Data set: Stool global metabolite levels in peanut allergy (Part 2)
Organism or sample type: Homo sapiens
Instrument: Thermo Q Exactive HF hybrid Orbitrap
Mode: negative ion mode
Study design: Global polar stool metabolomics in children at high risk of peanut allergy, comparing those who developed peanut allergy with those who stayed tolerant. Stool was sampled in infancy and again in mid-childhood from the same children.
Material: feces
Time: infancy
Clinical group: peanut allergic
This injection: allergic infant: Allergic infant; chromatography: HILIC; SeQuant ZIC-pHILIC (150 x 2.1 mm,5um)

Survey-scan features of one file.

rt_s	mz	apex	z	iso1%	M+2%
706	70.702	5.8e4	-	-	-
706	286.105	5.6e4	-	-	-
706	117.074	4.6e4	-	-	-
708	146.028	3.1e5	-	-	-
708	145.982	2.9e5	-	-	-
708	146.072	2.2e5	-	-	-
708	252.018	1.8e5	-	-	-
708	101.023	1.6e5	-	-	-
708	579.228	1.6e5	-	-	-
708	280.020	1.2e5	-	-	-
708	90.970	1.2e5	-	-	-
708	146.114	1.2e5	-	-	-
708	115.076	1.2e5	-	-	-
708	145.976	9.8e4	-	-	-
708	349.161	6.1e4	-	-	-
708	433.157	4.9e4	-	-	-
709	217.035	2.5e5	-	-	-
709	165.040	1.8e5	-	-	-
709	146.019	1.6e5	-	-	-
709	331.046	1.6e5	-	-	-
709	202.003	1.6e5	-	-	-
709	247.093	1.5e5	-	-	-
709	245.012	1.5e5	-	-	-
709	157.122	1.4e5	-	-	-
709	186.025	1.2e5	-	-	-
709	241.047	1.2e5	-	-	-
709	557.189	1.1e5	-	-	-
709	196.061	1.1e5	-	-	-
709	189.059	1.1e5	-	-	-
709	74.990	5.4e4	-	-	-
709	223.075	5.1e4	-	-	-
709	77.818	4.8e4	-	-	-
709	77.772	4.6e4	-	-	-
709	96.230	4.5e4	-	-	-
711	159.029	2.4e5	-	-	-
711	162.040	1.0e5	-	-	-
711	261.073	9.8e4	-	-	-
711	245.971	9.3e4	-	-	-
711	488.161	8.7e4	-	-	-
711	175.024	4.5e4	-	-	-
